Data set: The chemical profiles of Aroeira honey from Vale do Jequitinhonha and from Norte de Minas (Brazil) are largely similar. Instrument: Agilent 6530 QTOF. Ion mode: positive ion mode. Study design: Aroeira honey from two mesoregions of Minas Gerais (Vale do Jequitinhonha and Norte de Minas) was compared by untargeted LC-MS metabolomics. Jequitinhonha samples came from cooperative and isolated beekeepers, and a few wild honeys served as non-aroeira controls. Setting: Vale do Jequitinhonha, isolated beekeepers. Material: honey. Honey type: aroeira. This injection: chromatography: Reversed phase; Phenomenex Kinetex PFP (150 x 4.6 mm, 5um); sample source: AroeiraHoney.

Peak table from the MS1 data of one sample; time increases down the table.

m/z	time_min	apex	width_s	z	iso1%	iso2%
141.958	5.29	1.2e3	23	-	-	-
115.931	5.30	9.8e2	5	-	-	-
219.046	5.30	9.2e2	4	-	-	-
110.976	5.31	2.0e3	45	-	-	-
236.149	5.31	9.7e2	15	-	-	-
106.972	5.31	8.9e2	26	-	-	-
144.981	5.31	8.6e2	9	-	-	-
130.065	5.31	1.4e3	11	-	-	-
441.796	5.31	1.2e3	4	1	44	-
265.026	5.31	9.3e2	6	-	-	-
132.044	5.31	8.4e2	7	-	-	-
154.976	5.32	9.4e2	21	-	-	-
126.949	5.32	8.6e2	18	-	-	-
279.159	5.33	1.5e3	33	-	-	-
158.059	5.33	1.4e3	4	-	-	-
223.065	5.33	9.0e2	4	-	-	-
160.076	5.33	8.9e2	9	-	-	-
273.187	5.34	1.1e3	14	-	-	-
277.151	5.35	1.0e3	5	-	-	-
339.126	5.36	1.2e3	4	-	-	-
125.021	5.36	8.6e2	3	-	-	-
316.994	5.36	8.3e2	3	-	-	-
456.207	5.37	1.3e3	20	-	-	-
129.102	5.37	1.1e3	13	-	-	-
300.143	5.38	9.0e2	7	-	-	-
123.051	5.38	8.5e2	7	-	-	-
229.155	5.39	2.0e3	19	-	-	-
241.155	5.39	1.4e3	14	-	-	-
198.932	5.39	1.0e3	2	-	-	-
234.909	5.39	8.9e2	5	-	-	-
303.146	5.40	1.2e3	16	-	-	-
122.948	5.40	9.4e2	4	-	-	-
111.044	5.40	8.9e2	15	-	-	-
137.966	5.40	8.6e2	6	-	-	-
232.154	5.41	2.3e3	5	-	-	-
393.298	5.41	1.1e3	61	-	-	-
121.028	5.42	2.0e3	5	-	-	-
445.794	5.42	1.4e3	10	-	-	-
118.066	5.42	1.0e3	5	-	-	-
121.031	5.42	2.1e3	9	-	-	-
273.180	5.42	1.0e3	4	-	-	-
250.164	5.42	9.9e2	4	-	-	-
148.039	5.43	1.5e3	5	-	-	-
259.070	5.43	1.3e3	5	-	-	-
441.302	5.43	1.1e3	3	-	-	-
282.136	5.43	9.5e2	3	-	-	-
128.050	5.44	1.7e3	7	-	-	-
265.022	5.44	1.1e3	13	-	-	-
219.077	5.44	9.2e2	7	-	-	-
237.088	5.45	2.9e3	7	1	28	-
241.156	5.45	1.3e3	13	-	-	-
344.133	5.45	9.4e2	10	-	-	-
207.033	5.46	1.1e3	8	-	-	-
157.007	5.46	9.5e2	13	-	-	-
179.072	5.46	8.6e2	4	-	-	-
301.191	5.47	1.2e3	7	-	-	-
132.042	5.47	8.6e2	11	-	-	-
241.943	5.47	2.1e3	6	-	-	-
142.949	5.47	1.0e3	7	-	-	-
233.135	5.47	9.3e2	5	-	-	-
112.999	5.48	1.1e3	3	-	-	-
122.055	5.50	1.1e3	13	-	-	-
166.959	5.51	1.5e3	26	-	-	-
365.110	5.51	1.4e3	6	-	-	-
299.112	5.51	1.3e3	5	-	-	-
102.944	5.51	1.2e3	15	-	-	-
419.318	5.51	1.2e3	5	-	-	-
119.087	5.51	8.6e2	8	-	-	-
106.973	5.52	1.0e3	3	-	-	-
221.093	5.53	1.3e3	5	-	-	-
105.034	5.53	1.2e3	16	-	-	-
405.130	5.53	8.9e2	7	-	-	-
134.894	5.53	1.8e3	28	-	-	-
276.143	5.53	1.5e3	5	-	-	-
203.079	5.53	9.4e2	6	-	-	-
263.102	5.54	9.9e2	10	-	-	-
141.001	5.55	1.6e3	6	-	-	-
126.967	5.55	9.7e2	10	-	-	-
303.149	5.56	1.5e3	5	-	-	-
114.066	5.56	1.2e3	11	-	-	-
138.054	5.56	8.5e2	3	-	-	-
271.262	5.57	1.1e3	3	-	-	-
120.906	5.57	1.0e3	16	-	-	-
218.930	5.57	8.3e2	7	-	-	-
297.242	5.58	1.4e3	6	-	-	-
134.943	5.58	1.0e3	19	-	-	-
102.128	5.59	2.6e3	44	-	-	-
243.942	5.59	1.0e3	17	-	-	-
135.081	5.59	8.5e2	5	-	-	-
140.956	5.60	2.0e3	55	-	-	-
160.087	5.60	1.0e3	4	-	-	-
217.101	5.60	8.9e2	6	-	-	-
320.122	5.60	8.5e2	8	-	-	-
162.103	5.61	2.9e3	5	-	-	-
132.003	5.61	9.8e2	4	-	-	-
273.186	5.62	1.0e3	15	-	-	-
265.024	5.62	9.9e2	9	-	-	-
317.001	5.62	8.9e2	5	-	-	-
188.881	5.62	8.7e2	21	-	-	-
273.222	5.62	8.5e2	3	-	-	-
152.903	5.63	2.7e3	127	-	-	-
103.054	5.63	1.8e3	4	-	-	-
219.048	5.64	1.1e3	28	-	-	-
150.112	5.65	1.1e3	10	-	-	-
152.057	5.66	8.4e2	11	-	-	-
382.148	5.67	1.6e3	53	-	-	-
180.101	5.67	1.5e3	5	-	-	-
149.065	5.67	1.2e3	4	-	-	-
229.058	5.68	1.8e3	4	-	-	-
167.035	5.68	9.4e2	6	-	-	-
174.991	5.68	8.3e2	13	-	-	-
320.115	5.69	1.6e3	8	-	-	-
122.053	5.69	1.1e3	5	-	-	-
124.964	5.69	9.7e2	11	-	-	-
393.296	5.70	1.1e3	12	-	-	-
120.909	5.70	1.0e3	11	-	-	-
104.958	5.71	9.6e2	8	-	-	-
132.104	5.71	9.6e2	5	-	-	-
130.065	5.72	2.0e3	4	-	-	-
126.967	5.72	1.3e3	12	-	-	-
311.139	5.72	8.9e2	8	-	-	-
158.059	5.73	8.5e2	7	-	-	-
231.077	5.74	2.8e3	6	-	-	-
175.087	5.74	9.4e2	6	-	-	-
105.070	5.74	9.6e2	7	-	-	-
234.150	5.75	1.7e3	25	-	-	-
152.981	5.75	1.6e3	34	-	-	-
157.008	5.76	9.5e2	3	-	-	-
168.953	5.76	8.9e2	4	-	-	-
162.112	5.77	8.3e2	11	-	-	-
109.029	5.78	1.3e3	10	-	-	-
265.025	5.78	1.1e3	6	-	-	-
310.126	5.80	1.0e3	9	-	-	-
209.092	5.80	8.3e2	9	-	-	-
116.931	5.80	1.7e3	14	-	-	-
297.239	5.81	1.5e3	5	-	-	-
245.076	5.82	8.9e2	7	-	-	-
299.114	5.84	1.8e3	5	-	-	-
175.919	5.84	1.7e3	11	-	-	-
207.032	5.84	1.2e3	10	-	-	-
170.996	5.84	1.0e3	19	-	-	-
154.976	5.84	1.0e3	34	-	-	-
108.081	5.84	8.6e2	15	-	-	-
140.071	5.85	2.7e3	6	-	-	-
290.115	5.85	2.2e3	5	-	-	-
279.157	5.85	1.2e3	3	-	-	-
114.950	5.85	9.6e2	17	-	-	-
311.135	5.85	9.5e2	8	-	-	-
338.127	5.85	8.5e2	6	-	-	-
309.121	5.85	8.3e2	9	-	-	-
265.025	5.85	1.1e3	5	-	-	-
223.064	5.85	9.8e2	8	-	-	-
114.066	5.86	1.1e3	3	-	-	-
123.083	5.86	1.0e3	2	-	-	-
255.271	5.87	1.2e3	6	-	-	-
393.299	5.87	9.8e2	3	-	-	-
142.948	5.87	8.4e2	5	-	-	-
273.185	5.88	9.5e2	5	-	-	-
122.054	5.89	1.2e3	13	-	-	-
109.102	5.89	1.2e3	10	-	-	-
120.907	5.89	1.2e3	3	-	-	-
136.075	5.89	9.2e2	7	-	-	-
193.932	5.90	1.4e3	3	-	-	-
322.129	5.90	1.2e3	6	-	-	-
136.982	5.90	8.8e2	3	-	-	-
111.046	5.90	8.6e2	5	-	-	-
543.182	5.91	2.7e3	5	-	-	-
244.940	5.91	2.1e3	11	-	-	-
339.156	5.91	1.8e3	5	-	-	-
263.094	5.91	1.1e3	4	-	-	-
198.931	5.91	1.1e3	11	-	-	-
130.029	5.91	8.7e2	9	-	-	-
353.303	5.91	8.4e2	15	-	-	-
105.034	5.92	1.1e3	7	-	-	-
243.942	5.92	9.0e2	24	-	-	-
132.046	5.92	8.9e2	4	-	-	-
391.288	5.93	1.2e3	5	-	-	-
180.040	5.93	1.2e3	6	-	-	-
177.103	5.93	1.2e3	4	-	-	-
281.052	5.93	8.4e2	17	-	-	-
110.953	5.94	1.0e3	4	-	-	-
132.043	5.94	9.2e2	5	-	-	-
149.063	5.95	1.4e3	3	-	-	-
166.958	5.95	1.2e3	5	-	-	-
110.070	5.96	1.5e3	15	-	-	-
351.118	5.96	1.1e3	3	-	-	-
125.927	5.96	8.8e2	5	-	-	-
178.120	5.96	1.1e3	9	-	-	-
383.147	5.97	1.9e3	7	-	-	-
315.157	5.97	1.6e3	35	-	-	-
127.073	5.97	1.4e3	14	-	-	-
353.169	5.97	1.0e3	5	-	-	-
279.160	5.98	1.3e3	24	-	-	-
393.297	5.98	1.2e3	25	-	-	-
109.943	5.98	1.1e3	11	-	-	-
132.103	5.98	9.8e2	20	-	-	-
115.931	5.99	1.0e3	9	-	-	-
123.115	5.99	8.8e2	9	-	-	-
134.892	6.00	1.9e3	3	-	-	-
162.131	6.00	1.3e3	9	-	-	-
234.152	6.00	1.2e3	15	-	-	-
104.009	6.00	1.1e3	7	-	-	-
104.107	6.00	9.0e2	11	-	-	-
261.044	6.01	1.2e3	9	-	-	-
235.167	6.01	8.6e2	7	-	-	-
236.149	6.01	8.5e2	10	-	-	-
303.146	6.02	1.4e3	2	-	-	-
137.965	6.02	1.4e3	13	-	-	-
174.100	6.02	1.1e3	4	-	-	-
123.083	6.02	9.4e2	5	-	-	-
141.958	6.03	1.4e3	5	-	-	-
167.034	6.03	9.0e2	15	-	-	-
217.108	6.04	9.0e2	6	-	-	-
112.956	6.05	1.9e3	13	-	-	-
166.959	6.05	1.8e3	36	-	-	-
365.106	6.05	1.2e3	18	-	-	-
105.035	6.05	9.4e2	5	-	-	-
121.084	6.05	8.4e2	7	-	-	-
216.124	6.06	8.8e2	9	-	-	-
108.083	6.06	8.6e2	3	-	-	-
134.941	6.07	9.5e2	29	-	-	-
198.929	6.07	9.1e2	3	-	-	-
175.920	6.07	1.4e3	34	-	-	-
100.933	6.08	1.7e3	24	-	-	-
265.024	6.08	1.0e3	14	-	-	-
189.068	6.08	8.5e2	5	-	-	-
121.099	6.08	8.4e2	7	-	-	-
133.927	6.09	1.8e3	21	-	-	-
153.136	6.09	8.8e2	6	-	-	-
236.151	6.09	8.4e2	4	-	-	-
511.192	6.09	8.3e2	3	-	-	-
297.240	6.10	1.6e3	21	-	-	-
198.932	6.11	9.0e2	3	-	-	-
124.960	6.12	1.1e3	6	-	-	-
144.101	6.12	8.8e2	7	-	-	-
126.950	6.12	8.4e2	9	-	-	-
308.112	6.12	1.1e3	6	-	-	-
160.112	6.12	9.3e2	11	-	-	-
146.060	6.12	8.9e2	16	-	-	-
244.942	6.14	1.7e3	8	-	-	-
121.030	6.16	3.0e3	26	-	-	-
135.044	6.16	2.0e3	18	-	-	-
150.078	6.16	8.5e2	5	-	-	-
490.194	6.17	2.0e3	6	-	-	-
193.930	6.17	1.4e3	31	-	-	-
391.286	6.17	1.2e3	20	-	-	-
142.949	6.17	9.0e2	18	-	-	-
233.135	6.17	1.0e3	7	-	-	-
106.971	6.17	8.7e2	6	-	-	-
273.220	6.17	8.6e2	6	-	-	-
309.124	6.17	8.3e2	16	-	-	-
391.282	6.18	1.4e3	12	-	-	-
134.942	6.18	1.1e3	18	-	-	-
114.949	6.18	9.1e2	6	-	-	-
105.033	6.18	8.2e2	7	-	-	-
194.118	6.19	2.9e3	28	1	19	-
122.968	6.19	1.8e3	13	-	-	-
365.136	6.19	1.6e3	4	-	-	-
120.908	6.19	1.1e3	16	-	-	-
111.044	6.19	1.0e3	14	-	-	-
379.282	6.19	9.4e2	7	-	-	-
122.054	6.20	1.3e3	16	-	-	-
173.072	6.21	2.8e3	6	-	-	-
273.185	6.21	1.0e3	8	-	-	-
107.086	6.21	8.6e2	4	-	-	-
412.222	6.21	8.5e2	3	-	-	-
149.063	6.22	1.6e3	3	-	-	-
445.793	6.22	1.2e3	4	-	-	-
136.062	6.22	1.2e3	9	-	-	-
179.070	6.22	1.2e3	4	-	-	-
170.994	6.22	1.0e3	10	-	-	-
265.026	6.22	8.4e2	6	-	-	-
414.269	6.22	8.3e2	28	-	-	-
126.967	6.23	1.3e3	24	-	-	-
312.136	6.23	1.4e3	6	-	-	-
133.066	6.23	1.1e3	10	-	-	-
217.107	6.23	1.1e3	5	-	-	-
102.946	6.23	9.0e2	6	-	-	-
223.066	6.24	9.9e2	4	-	-	-
114.066	6.24	8.8e2	15	-	-	-
124.992	6.24	8.7e2	13	-	-	-
350.122	6.25	2.9e3	8	-	-	-
166.086	6.25	1.4e3	6	-	-	-
232.098	6.25	1.3e3	9	-	-	-
301.192	6.25	1.2e3	4	-	-	-
218.934	6.25	9.6e2	7	-	-	-
297.239	6.26	2.2e3	4	-	-	-
127.038	6.26	1.2e3	5	-	-	-
220.098	6.26	1.2e3	5	-	-	-
174.092	6.26	1.1e3	6	-	-	-
216.977	6.26	8.9e2	4	-	-	-
246.112	6.27	2.2e3	5	-	-	-
129.103	6.27	9.0e2	19	-	-	-
174.991	6.27	8.2e2	12	-	-	-
120.081	6.28	1.8e3	7	-	-	-
282.132	6.28	1.3e3	10	-	-	-
132.081	6.28	2.5e3	5	-	-	-
110.071	6.29	1.6e3	8	-	-	-
136.078	6.29	1.3e3	4	-	-	-
150.113	6.29	1.2e3	14	-	-	-
162.129	6.29	9.3e2	16	-	-	-
105.035	6.29	9.1e2	9	-	-	-
323.124	6.30	1.4e3	6	-	-	-
143.071	6.30	1.2e3	5	-	-	-
109.945	6.30	9.5e2	11	-	-	-
351.119	6.30	9.3e2	4	-	-	-
167.033	6.30	8.5e2	3	-	-	-
501.157	6.31	1.4e3	7	-	-	-
162.132	6.31	1.1e3	7	-	-	-
126.948	6.31	1.1e3	6	-	-	-
279.158	6.32	1.2e3	4	-	-	-
255.268	6.32	9.4e2	16	-	-	-
445.794	6.32	9.3e2	4	-	-	-
153.138	6.33	1.2e3	6	-	-	-
119.049	6.33	1.1e3	7	-	-	-
244.942	6.34	1.9e3	20	-	-	-
297.242	6.34	1.6e3	4	-	-	-
154.976	6.34	9.3e2	13	-	-	-
265.022	6.34	8.3e2	8	-	-	-
329.175	6.34	1.8e3	4	-	-	-
161.060	6.34	1.5e3	10	-	-	-
273.184	6.34	8.4e2	5	-	-	-
216.980	6.34	8.3e2	19	-	-	-
127.040	6.35	1.1e3	7	-	-	-
127.074	6.35	9.2e2	21	-	-	-
943.993	6.37	1.3e3	14	-	-	-
141.003	6.38	1.7e3	9	-	-	-
149.064	6.39	1.6e3	5	-	-	-
233.135	6.39	1.0e3	11	-	-	-
248.148	6.40	9.8e2	6	-	-	-
232.096	6.41	1.3e3	13	-	-	-
393.298	6.41	1.0e3	8	-	-	-
110.009	6.42	2.1e3	25	-	-	-
133.928	6.42	1.7e3	15	-	-	-
122.053	6.42	1.4e3	3	-	-	-
234.148	6.42	1.3e3	23	-	-	-
445.797	6.42	1.2e3	17	-	-	-
158.060	6.42	1.1e3	6	-	-	-
329.172	6.43	1.7e3	64	-	-	-
166.084	6.43	9.4e2	3	-	-	-
109.101	6.43	8.6e2	15	-	-	-
230.957	6.44	9.9e2	15	-	-	-
207.031	6.44	9.6e2	9	-	-	-
141.959	6.44	1.4e3	12	-	-	-
279.160	6.44	1.3e3	9	-	-	-
924.012	6.44	8.3e2	4	-	-	-
116.931	6.45	1.6e3	12	-	-	-
315.159	6.45	1.5e3	8	-	-	-
234.152	6.45	1.2e3	6	-	-	-
144.102	6.45	1.2e3	17	-	-	-
129.101	6.45	8.6e2	6	-	-	-
149.056	6.46	1.7e3	4	-	-	-
136.076	6.46	1.4e3	6	-	-	-
254.992	6.46	1.0e3	3	-	-	-
124.962	6.47	1.1e3	28	-	-	-
114.949	6.47	8.8e2	16	-	-	-
105.036	6.48	8.4e2	8	-	-	-
162.129	6.49	1.5e3	9	-	-	-
140.955	6.49	1.3e3	11	-	-	-
132.103	6.49	1.1e3	3	-	-	-
265.023	6.49	1.0e3	5	-	-	-
185.111	6.49	8.4e2	28	-	-	-
652.245	6.50	2.4e3	6	-	-	-
297.241	6.50	1.6e3	10	1	32	-
245.078	6.50	1.2e3	15	-	-	-
107.072	6.50	1.0e3	7	-	-	-
144.080	6.50	1.5e3	12	-	-	-
126.950	6.50	9.7e2	15	-	-	-
178.123	6.51	2.0e3	16	-	-	-
114.067	6.51	1.1e3	11	-	-	-
402.063	6.52	2.0e3	7	-	-	-
126.968	6.52	1.0e3	21	-	-	-
653.248	6.52	9.9e2	8	-	-	-
192.104	6.52	9.2e2	3	-	-	-
127.039	6.53	1.6e3	10	-	-	-
244.099	6.53	1.6e3	11	-	-	-
218.081	6.53	1.5e3	4	-	-	-
209.100	6.53	8.6e2	3	-	-	-
232.100	6.53	8.4e2	9	-	-	-
464.062	6.54	2.0e3	11	-	-	-
179.089	6.54	1.6e3	9	-	-	-
244.096	6.54	1.2e3	9	-	-	-
150.114	6.54	9.8e2	4	-	-	-
102.944	6.54	9.3e2	11	-	-	-
230.176	6.54	8.8e2	5	-	-	-
143.060	6.55	1.5e3	11	-	-	-
129.102	6.55	1.0e3	5	-	-	-
170.996	6.55	9.8e2	12	-	-	-
312.185	6.55	1.4e3	7	-	-	-
274.110	6.55	1.2e3	6	-	-	-
412.092	6.55	1.1e3	9	-	-	-
145.048	6.55	8.3e2	13	-	-	-
280.119	6.56	1.6e3	5	-	-	-
162.092	6.57	2.8e3	12	-	-	-
418.035	6.57	1.5e3	11	-	-	-
266.128	6.57	1.1e3	9	-	-	-
715.201	6.57	1.0e3	11	-	-	-
303.143	6.57	9.8e2	3	-	-	-
373.105	6.57	9.5e2	15	-	-	-
190.086	6.57	9.0e2	3	-	-	-
